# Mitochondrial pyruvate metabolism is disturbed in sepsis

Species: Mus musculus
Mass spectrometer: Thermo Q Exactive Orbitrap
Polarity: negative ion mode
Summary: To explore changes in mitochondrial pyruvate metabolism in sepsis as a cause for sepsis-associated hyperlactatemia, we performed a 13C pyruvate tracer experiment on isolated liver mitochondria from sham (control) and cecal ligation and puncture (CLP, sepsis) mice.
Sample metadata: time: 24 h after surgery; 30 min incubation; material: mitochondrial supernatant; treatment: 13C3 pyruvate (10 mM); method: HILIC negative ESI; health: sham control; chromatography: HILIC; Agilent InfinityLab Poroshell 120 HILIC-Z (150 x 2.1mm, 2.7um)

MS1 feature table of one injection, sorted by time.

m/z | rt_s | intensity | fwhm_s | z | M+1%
587.508 | 1917 | 1.2e6 | 14 | - | -
583.352 | 1918 | 4.7e5 | 220 | - | -
440.348 | 1918 | 4.3e5 | 16 | - | -
434.327 | 1918 | 3.1e5 | 16 | - | -
455.421 | 1919 | 1.4e6 | 14 | 1 | 30
486.390 | 1919 | 1.1e6 | 23 | 1 | 29
891.591 | 1919 | 6.1e5 | 248 | - | -
714.507 | 1919 | 1.4e6 | 179 | 1 | 44
820.596 | 1920 | 4.2e5 | 206 | - | -
509.432 | 1920 | 3.7e5 | 32 | 1 | 45
113.024 | 1921 | 1.1e6 | 7 | - | -
212.070 | 1921 | 5.9e5 | 11 | - | -
425.337 | 1921 | 1.2e6 | 20 | 1 | 29
212.069 | 1921 | 6.0e5 | 22 | - | -
426.368 | 1921 | 5.0e5 | 21 | - | -
328.284 | 1922 | 5.1e5 | 14 | - | -
440.320 | 1923 | 5.0e5 | 14 | - | -
839.561 | 1923 | 4.3e5 | 131 | - | -
568.506 | 1924 | 8.3e5 | 13 | 1 | 34
147.030 | 1924 | 3.4e5 | 10 | - | -
481.400 | 1925 | 1.4e6 | 16 | 1 | 30
326.268 | 1925 | 1.2e6 | 14 | 1 | 26
500.406 | 1925 | 3.8e5 | 50 | - | -
396.310 | 1925 | 3.6e5 | 20 | - | -
552.474 | 1925 | 3.1e5 | 13 | - | -
167.071 | 1925 | 3.0e5 | 24 | - | -
439.317 | 1926 | 1.9e6 | 15 | - | -
381.347 | 1926 | 1.7e6 | 16 | - | -
473.359 | 1926 | 9.8e5 | 18 | - | -
492.380 | 1926 | 3.8e5 | 37 | - | -
464.331 | 1926 | 3.2e5 | 135 | - | -
156.012 | 1927 | 2.9e6 | 592 | - | -
99.009 | 1928 | 7.7e5 | 232 | - | -
382.350 | 1928 | 3.7e5 | 15 | - | -
452.337 | 1928 | 3.6e5 | 22 | - | -
528.438 | 1928 | 4.8e5 | 71 | - | -
818.587 | 1929 | 2.2e6 | 24 | - | -
441.369 | 1929 | 1.6e6 | 17 | 1 | 30
532.385 | 1929 | 5.2e5 | 16 | - | -
456.416 | 1929 | 4.1e5 | 37 | - | -
558.401 | 1929 | 4.0e5 | 15 | - | -
427.353 | 1930 | 6.2e5 | 33 | - | -
397.342 | 1930 | 8.0e5 | 20 | - | -
281.247 | 1932 | 7.0e6 | 15 | 1 | 19
540.373 | 1932 | 3.3e5 | 19 | - | -
337.320 | 1933 | 5.6e6 | 14 | 1 | 23
147.030 | 1933 | 3.1e5 | 14 | - | -
321.253 | 1933 | 4.3e5 | 17 | - | -
523.375 | 1934 | 2.2e6 | 20 | - | -
539.370 | 1934 | 1.1e6 | 20 | - | -
468.416 | 1934 | 5.5e5 | 67 | - | -
212.081 | 1934 | 4.3e5 | 2 | - | -
401.337 | 1934 | 1.2e6 | 46 | 1 | 26
265.227 | 1934 | 4.0e5 | 23 | - | -
499.330 | 1934 | 3.0e5 | 21 | - | -
818.586 | 1936 | 2.2e6 | 3 | - | -
531.474 | 1936 | 6.1e5 | 21 | - | -
212.070 | 1936 | 5.7e5 | 20 | - | -
75.009 | 1936 | 1.3e6 | 13 | - | -
524.378 | 1936 | 7.3e5 | 20 | - | -
212.070 | 1936 | 6.1e5 | 5 | - | -
212.070 | 1937 | 5.9e5 | 2 | - | -
818.582 | 1938 | 2.2e6 | 29 | - | -
393.347 | 1940 | 3.3e6 | 17 | 1 | 25
453.369 | 1940 | 1.2e6 | 50 | - | -
212.070 | 1940 | 6.1e5 | 18 | - | -
420.358 | 1941 | 3.2e5 | 20 | - | -
447.442 | 1942 | 4.0e5 | 21 | - | -
147.030 | 1943 | 3.0e5 | 5 | - | -
422.337 | 1943 | 3.4e5 | 14 | - | -
568.506 | 1944 | 1.3e6 | 13 | - | -
331.265 | 1944 | 1.3e6 | 310 | - | -
454.372 | 1944 | 3.4e5 | 49 | - | -
492.416 | 1944 | 3.7e5 | 19 | - | -
417.332 | 1945 | 9.9e5 | 16 | - | -
569.510 | 1945 | 4.7e5 | 14 | - | -
212.080 | 1947 | 4.4e5 | 7 | - | -
486.427 | 1947 | 3.4e5 | 18 | - | -
75.009 | 1948 | 1.2e6 | 5 | - | -
469.437 | 1949 | 1.2e6 | 13 | 1 | 33
147.030 | 1949 | 3.5e5 | 8 | - | -
75.009 | 1950 | 1.2e6 | 4 | - | -
212.070 | 1950 | 6.4e5 | 6 | - | -
459.407 | 1952 | 4.0e5 | 18 | - | -
269.247 | 1952 | 1.3e6 | 27 | 1 | 18
536.443 | 1952 | 6.3e5 | 16 | 1 | 35
443.384 | 1953 | 1.2e6 | 20 | 1 | 31
339.299 | 1953 | 1.2e6 | 61 | - | -
299.269 | 1953 | 1.1e6 | 17 | - | -
473.395 | 1954 | 5.0e5 | 43 | - | -
325.321 | 1955 | 8.3e5 | 16 | 1 | 21
522.427 | 1955 | 3.2e5 | 29 | - | -
98.061 | 1956 | 6.4e5 | 22 | - | -
455.421 | 1956 | 2.4e6 | 15 | 1 | 34
463.327 | 1956 | 1.2e6 | 224 | - | -
147.030 | 1956 | 3.4e5 | 10 | - | -
329.198 | 1957 | 1.0e6 | 17 | 1 | 23
535.467 | 1957 | 3.9e5 | 14 | - | -
441.332 | 1958 | 3.2e5 | 14 | - | -
469.400 | 1958 | 1.6e6 | 15 | 1 | 29
353.315 | 1959 | 4.8e6 | 15 | 1 | 23
534.464 | 1959 | 1.1e6 | 15 | - | -
516.405 | 1960 | 3.7e5 | 10 | - | -
323.305 | 1962 | 8.7e5 | 21 | 1 | 22
383.326 | 1962 | 5.6e5 | 22 | - | -
212.070 | 1962 | 5.4e5 | 5 | - | -
505.374 | 1962 | 5.2e6 | 231 | - | -
507.371 | 1963 | 3.3e5 | 154 | - | -
487.374 | 1964 | 1.4e6 | 22 | 1 | 28
432.383 | 1964 | 8.9e5 | 19 | 1 | 31
482.432 | 1964 | 3.5e5 | 24 | - | -
212.070 | 1965 | 5.3e5 | 17 | - | -
818.587 | 1966 | 2.2e6 | 34 | - | -
866.588 | 1967 | 1.5e6 | 260 | - | -
341.315 | 1967 | 9.5e5 | 17 | 1 | 24
454.353 | 1967 | 4.4e5 | 29 | - | -
210.059 | 1968 | 4.3e5 | 324 | - | -
394.331 | 1968 | 6.4e5 | 17 | - | -
844.595 | 1970 | 5.0e5 | 218 | - | -
147.030 | 1971 | 3.3e5 | 10 | - | -
553.385 | 1972 | 3.0e6 | 24 | 1 | 34
826.557 | 1972 | 4.2e5 | 223 | - | -
841.576 | 1973 | 4.3e6 | 267 | - | -
455.384 | 1973 | 8.5e6 | 19 | 1 | 28
395.363 | 1973 | 6.8e6 | 16 | 1 | 27
130.944 | 1973 | 6.3e6 | 103 | - | -
537.390 | 1973 | 5.0e6 | 24 | 1 | 32
75.009 | 1973 | 1.3e6 | 33 | - | -
513.346 | 1973 | 8.3e5 | 20 | 1 | 31
431.340 | 1973 | 5.6e5 | 14 | - | -
415.352 | 1973 | 4.8e5 | 31 | 1 | 30
335.268 | 1974 | 1.4e6 | 27 | 1 | 20
100.934 | 1974 | 3.6e6 | 99 | - | -
501.426 | 1975 | 3.4e5 | 33 | - | -
438.358 | 1975 | 3.0e6 | 20 | - | -
818.587 | 1975 | 2.2e6 | 14 | - | -
378.336 | 1975 | 8.7e5 | 20 | - | -
147.030 | 1977 | 3.0e5 | 3 | - | -
439.361 | 1977 | 8.1e5 | 20 | - | -
495.416 | 1977 | 3.1e5 | 21 | - | -
483.416 | 1978 | 3.2e5 | 20 | - | -
457.363 | 1980 | 8.7e5 | 29 | - | -
818.587 | 1981 | 2.3e6 | 5 | - | -
213.074 | 1982 | 5.8e5 | 258 | - | -
465.405 | 1982 | 5.5e5 | 17 | - | -
568.506 | 1982 | 8.0e5 | 15 | 1 | 39
843.593 | 1983 | 1.8e6 | 241 | - | -
425.393 | 1983 | 3.1e5 | 21 | - | -
279.243 | 1983 | 1.5e6 | 33 | 1 | 19
480.453 | 1983 | 3.1e5 | 27 | - | -
818.587 | 1985 | 2.3e6 | 3 | - | -
345.281 | 1985 | 2.1e6 | 239 | - | -
469.364 | 1985 | 8.1e5 | 22 | - | -
212.081 | 1985 | 4.3e5 | 5 | - | -
147.030 | 1985 | 3.0e5 | 6 | - | -
424.389 | 1986 | 1.2e6 | 21 | - | -
469.437 | 1987 | 2.2e6 | 17 | 1 | 33
818.585 | 1988 | 2.2e6 | 5 | - | -
484.411 | 1989 | 4.0e5 | 27 | - | -
527.406 | 1989 | 4.0e5 | 19 | - | -
506.378 | 1989 | 1.5e6 | 227 | - | -
147.030 | 1991 | 3.1e5 | 6 | - | -
445.353 | 1993 | 1.3e6 | 145 | 1 | 24
75.009 | 1993 | 1.2e6 | 3 | - | -
471.380 | 1993 | 5.0e5 | 18 | - | -
803.562 | 1993 | 4.5e5 | 222 | - | -
411.358 | 1993 | 4.2e5 | 17 | - | -
828.574 | 1993 | 3.5e5 | 117 | - | -
139.040 | 1993 | 3.5e5 | 136 | - | -
526.459 | 1994 | 1.2e6 | 42 | 1 | 34
492.405 | 1994 | 9.3e5 | 17 | - | -
466.437 | 1996 | 5.5e5 | 20 | 1 | 34
493.408 | 1996 | 3.1e5 | 16 | - | -
75.009 | 1996 | 1.2e6 | 3 | - | -
147.030 | 1996 | 3.6e5 | 6 | - | -
791.540 | 1997 | 4.0e5 | 142 | - | -
789.525 | 1997 | 6.7e5 | 141 | - | -
214.081 | 1997 | 4.6e5 | 248 | - | -
819.593 | 1998 | 1.5e6 | 241 | - | -
697.438 | 1998 | 5.4e5 | 135 | - | -
790.558 | 1998 | 3.8e5 | 141 | - | -
516.405 | 1998 | 3.5e5 | 17 | - | -
523.411 | 1999 | 3.9e5 | 80 | - | -
463.389 | 2000 | 4.1e5 | 43 | - | -
147.030 | 2000 | 3.2e5 | 5 | - | -
818.586 | 2000 | 2.2e6 | 12 | - | -
615.539 | 2000 | 3.9e5 | 13 | - | -
740.523 | 2001 | 8.0e5 | 197 | - | -
283.256 | 2001 | 4.1e5 | 17 | - | -
329.268 | 2001 | 3.2e5 | 15 | - | -
309.289 | 2002 | 4.8e5 | 31 | 1 | 28
486.390 | 2002 | 5.1e5 | 20 | - | -
764.523 | 2004 | 1.3e6 | 223 | - | -
788.521 | 2004 | 1.2e6 | 146 | - | -
430.372 | 2004 | 5.9e5 | 28 | - | -
766.538 | 2004 | 1.8e6 | 203 | 1 | 48
742.538 | 2004 | 6.4e5 | 174 | - | -
212.070 | 2004 | 6.1e5 | 15 | - | -
212.070 | 2004 | 5.9e5 | 5 | - | -
741.526 | 2005 | 4.5e5 | 149 | - | -
75.009 | 2005 | 1.2e6 | 7 | - | -
840.573 | 2006 | 8.5e6 | 262 | - | -
762.506 | 2006 | 2.5e6 | 129 | 1 | 47
790.536 | 2006 | 6.6e5 | 146 | - | -
818.586 | 2007 | 2.3e6 | 12 | - | -
112.001 | 2009 | 6.1e5 | 339 | - | -
429.369 | 2011 | 2.2e6 | 30 | - | -
75.009 | 2011 | 1.2e6 | 6 | - | -
369.347 | 2011 | 5.9e5 | 28 | - | -
802.558 | 2011 | 8.0e5 | 245 | - | -
346.284 | 2012 | 4.6e5 | 190 | - | -
408.394 | 2012 | 4.3e5 | 24 | 1 | 30
893.607 | 2013 | 5.2e5 | 149 | - | -
147.030 | 2013 | 3.2e5 | 9 | - | -
529.478 | 2013 | 9.9e5 | 53 | - | -
765.525 | 2014 | 7.4e5 | 197 | - | -
818.583 | 2016 | 2.3e6 | 46 | - | -
509.432 | 2016 | 7.4e5 | 27 | - | -
743.541 | 2016 | 3.1e5 | 152 | - | -
865.576 | 2016 | 3.4e6 | 263 | - | -
528.474 | 2016 | 3.0e6 | 53 | - | -
892.604 | 2016 | 9.4e5 | 159 | - | -
90.734 | 2016 | 8.1e5 | 200 | - | -
90.733 | 2016 | 4.8e5 | 140 | - | -
569.509 | 2016 | 3.2e5 | 19 | - | -
869.608 | 2017 | 6.1e5 | 119 | - | -
391.287 | 2019 | 7.6e6 | 40 | - | -
570.522 | 2020 | 6.7e5 | 47 | - | -
864.572 | 2021 | 6.4e6 | 267 | - | -
568.506 | 2021 | 7.8e5 | 22 | - | -
75.009 | 2022 | 1.1e6 | 5 | - | -
850.557 | 2022 | 3.0e5 | 173 | - | -
739.510 | 2023 | 8.1e5 | 104 | - | -
468.453 | 2023 | 8.4e5 | 66 | 1 | 32
868.605 | 2024 | 1.1e6 | 115 | - | -
718.313 | 2024 | 3.3e5 | 34 | - | -
147.030 | 2027 | 4.2e5 | 20 | - | -
491.358 | 2028 | 4.2e5 | 112 | - | -
842.590 | 2028 | 3.5e6 | 239 | - | -
815.561 | 2028 | 8.8e5 | 88 | - | -
392.363 | 2028 | 4.9e5 | 20 | - | -
492.405 | 2029 | 7.7e5 | 18 | 1 | 29
528.438 | 2030 | 3.7e5 | 35 | - | -
75.009 | 2031 | 1.3e6 | 10 | - | -
452.385 | 2031 | 8.3e5 | 30 | 1 | 33
578.490 | 2032 | 1.4e6 | 36 | - | -
564.475 | 2034 | 8.4e5 | 38 | - | -
471.380 | 2034 | 4.7e5 | 23 | 1 | 28
814.558 | 2034 | 1.7e6 | 97 | - | -
514.459 | 2034 | 6.9e5 | 63 | 1 | 33
818.588 | 2035 | 2.2e6 | 40 | - | -
738.506 | 2035 | 1.8e6 | 111 | - | -
99.009 | 2035 | 5.7e5 | 4 | - | -
90.845 | 2035 | 3.1e5 | 127 | - | -
213.078 | 2035 | 8.2e6 | 14 | - | -
147.030 | 2039 | 3.3e5 | 4 | - | -
99.009 | 2040 | 6.5e5 | 5 | - | -
542.453 | 2041 | 6.6e5 | 20 | - | -
408.347 | 2043 | 3.6e5 | 21 | 1 | 31
556.470 | 2046 | 4.7e5 | 43 | 1 | 36
147.030 | 2046 | 4.0e5 | 9 | - | -
453.369 | 2048 | 4.5e5 | 21 | - | -
212.080 | 2050 | 4.4e5 | 14 | - | -
141.017 | 2050 | 8.3e6 | 12 | - | -
85.029 | 2053 | 6.1e5 | 2 | - | -
579.494 | 2055 | 5.1e5 | 36 | - | -
594.485 | 2055 | 3.9e5 | 34 | - | -
158.118 | 2057 | 5.1e6 | 21 | - | -
87.009 | 2058 | 2.9e6 | 73 | - | -
117.056 | 2058 | 8.8e5 | 28 | - | -
123.012 | 2058 | 7.7e5 | 23 | - | -
147.030 | 2058 | 4.7e5 | 9 | - | -
145.087 | 2061 | 5.3e5 | 37 | - | -
202.108 | 2062 | 6.6e5 | 34 | - | -
129.019 | 2062 | 5.7e5 | 4 | - | -
147.030 | 2063 | 4.2e5 | 15 | - | -
171.066 | 2063 | 4.8e5 | 39 | - | -
188.092 | 2063 | 4.3e5 | 35 | - | -
130.944 | 2064 | 9.6e6 | 13 | - | -
103.040 | 2064 | 3.5e6 | 37 | 1 | 5
108.996 | 2064 | 1.8e6 | 17 | - | -
96.960 | 2064 | 8.1e5 | 30 | - | -
174.113 | 2064 | 5.5e5 | 25 | - | -
186.077 | 2064 | 3.2e5 | 40 | - | -
308.146 | 2065 | 4.4e5 | 21 | - | -
212.070 | 2065 | 6.6e5 | 12 | - | -
130.944 | 2067 | 9.3e6 | 2 | 1 | 1
169.017 | 2067 | 1.5e6 | 20 | - | -
113.022 | 2068 | 4.0e6 | 21 | 1 | 3
94.981 | 2068 | 6.2e5 | 16 | - | -
155.002 | 2069 | 1.7e6 | 16 | - | -
99.006 | 2069 | 1.3e6 | 18 | - | -
318.227 | 2069 | 5.2e5 | 50 | - | -
186.973 | 2069 | 4.1e5 | 10 | - | -
172.958 | 2069 | 3.9e5 | 12 | - | -
130.087 | 2069 | 3.8e5 | 24 | - | -
223.019 | 2071 | 9.1e6 | 6 | - | -
240.121 | 2071 | 3.7e5 | 16 | - | -
208.950 | 2071 | 3.5e5 | 18 | - | -
156.012 | 2071 | 2.8e6 | 130 | - | -
185.043 | 2071 | 1.1e6 | 24 | - | -
302.232 | 2071 | 5.8e5 | 35 | - | -
183.027 | 2071 | 5.8e5 | 20 | - | -
204.970 | 2071 | 4.7e5 | 10 | - | -
218.986 | 2071 | 3.3e5 | 10 | - | -
130.944 | 2072 | 9.2e6 | 16 | 1 | 1
116.928 | 2072 | 4.6e6 | 53 | - | -
176.983 | 2072 | 3.6e5 | 12 | - | -
155.033 | 2072 | 4.7e5 | 28 | - | -
171.027 | 2072 | 4.2e5 | 18 | - | -
166.994 | 2073 | 4.8e5 | 12 | - | -
99.009 | 2074 | 8.7e5 | 70 | - | -
195.025 | 2074 | 3.4e5 | 13 | - | -
127.001 | 2074 | 9.8e6 | 3 | - | -
235.017 | 2074 | 8.1e5 | 9 | - | -
221.001 | 2074 | 4.3e5 | 10 | - | -
275.009 | 2074 | 3.3e5 | 8 | - | -
249.032 | 2074 | 3.1e5 | 8 | - | -
181.009 | 2075 | 2.6e6 | 16 | 1 | 4
303.003 | 2075 | 1.4e6 | 7 | - | -
251.050 | 2075 | 1.3e6 | 18 | - | -
248.996 | 2075 | 1.3e6 | 11 | - | -
112.986 | 2075 | 1.1e6 | 27 | - | -
246.980 | 2075 | 9.8e5 | 10 | - | -
317.019 | 2075 | 8.4e5 | 7 | - | -
116.972 | 2075 | 8.3e5 | 21 | - | -
169.012 | 2075 | 7.6e5 | 16 | - | -
157.012 | 2075 | 6.0e5 | 21 | - | -
328.983 | 2075 | 3.4e5 | 10 | - | -
209.004 | 2075 | 2.8e6 | 22 | - | -
385.006 | 2075 | 6.1e5 | 9 | - | -
210.999 | 2075 | 4.9e5 | 37 | - | -
143.991 | 2075 | 4.7e5 | 25 | - | -
288.988 | 2075 | 4.4e5 | 8 | - | -
443.012 | 2075 | 3.5e5 | 7 | - | -
267.045 | 2076 | 3.2e5 | 16 | - | -
100.934 | 2076 | 5.7e6 | 68 | - | -
263.011 | 2076 | 5.5e6 | 13 | 1 | 6
345.013 | 2076 | 5.0e6 | 14 | 1 | 10
169.048 | 2076 | 3.9e6 | 25 | 1 | 6
277.027 | 2076 | 1.6e6 | 12 | - | -
330.998 | 2076 | 1.5e6 | 10 | - | -
333.052 | 2076 | 9.5e5 | 15 | - | -
413.001 | 2076 | 6.5e5 | 10 | - | -
276.990 | 2076 | 4.8e5 | 16 | - | -
373.045 | 2076 | 3.7e5 | 7 | - | -
292.009 | 2076 | 3.3e5 | 18 | - | -
291.042 | 2076 | 3.1e5 | 9 | - | -
427.018 | 2077 | 2.3e6 | 13 | - | -
485.023 | 2077 | 1.0e6 | 13 | - | -
359.029 | 2077 | 5.6e5 | 10 | - | -
128.005 | 2077 | 4.1e5 | 27 | - | -
583.022 | 2077 | 3.5e5 | 9 | - | -
501.018 | 2077 | 3.1e5 | 7 | - | -
415.056 | 2078 | 6.7e5 | 13 | - | -
403.020 | 2079 | 3.6e5 | 15 | - | -
567.027 | 2079 | 8.2e5 | 13 | - | -
497.060 | 2079 | 3.7e5 | 13 | - | -
358.993 | 2079 | 3.6e5 | 16 | - | -
212.080 | 2079 | 3.3e5 | 14 | - | -
731.032 | 2079 | 3.0e5 | 10 | - | -
509.022 | 2080 | 6.1e5 | 13 | - | -
127.996 | 2080 | 6.0e5 | 25 | - | -
291.006 | 2081 | 4.4e6 | 18 | - | -
455.012 | 2081 | 1.4e6 | 14 | 1 | 15
143.021 | 2081 | 1.4e6 | 26 | - | -
469.028 | 2082 | 6.1e6 | 14 | 1 | 13
373.009 | 2082 | 2.9e6 | 16 | 1 | 10
551.032 | 2082 | 2.3e6 | 13 | 1 | 16
224.023 | 2082 | 1.8e6 | 20 | - | -
633.035 | 2082 | 1.1e6 | 12 | 1 | 16
537.016 | 2082 | 7.4e5 | 13 | 1 | 19
715.037 | 2082 | 5.6e5 | 12 | 1 | 25
619.019 | 2082 | 3.9e5 | 13 | - | -
113.993 | 2082 | 3.7e5 | 21 | - | -
212.070 | 2082 | 3.6e5 | 10 | - | -
649.030 | 2082 | 5.2e5 | 11 | - | -
142.020 | 2083 | 7.1e6 | 26 | - | -
225.024 | 2083 | 3.2e5 | 18 | - | -
402.999 | 2090 | 4.3e5 | 18 | - | -
130.944 | 2091 | 7.8e6 | 7 | - | -
147.030 | 2091 | 3.1e5 | 23 | - | -
320.995 | 2093 | 5.9e5 | 21 | - | -
529.037 | 2093 | 3.0e5 | 16 | - | -
299.004 | 2095 | 1.7e6 | 5 | - | -
462.088 | 2096 | 1.2e6 | 17 | - | -
141.020 | 2096 | 7.0e5 | 12 | - | -
460.072 | 2096 | 4.2e5 | 17 | - | -
447.034 | 2097 | 8.4e5 | 20 | - | -
299.004 | 2097 | 2.2e6 | 2 | - | -
365.030 | 2098 | 1.7e6 | 17 | 1 | 11
284.028 | 2098 | 5.5e5 | 18 | 1 | 29
351.014 | 2098 | 3.4e5 | 18 | - | -
130.944 | 2100 | 8.3e6 | 6 | - | -
156.991 | 2100 | 2.0e6 | 42 | - | -
283.027 | 2100 | 5.3e6 | 19 | 1 | 5
202.026 | 2100 | 2.6e6 | 21 | - | -
463.011 | 2100 | 3.6e5 | 20 | - | -
269.012 | 2101 | 7.8e5 | 20 | - | -
481.982 | 2102 | 4.4e5 | 53 | - | -
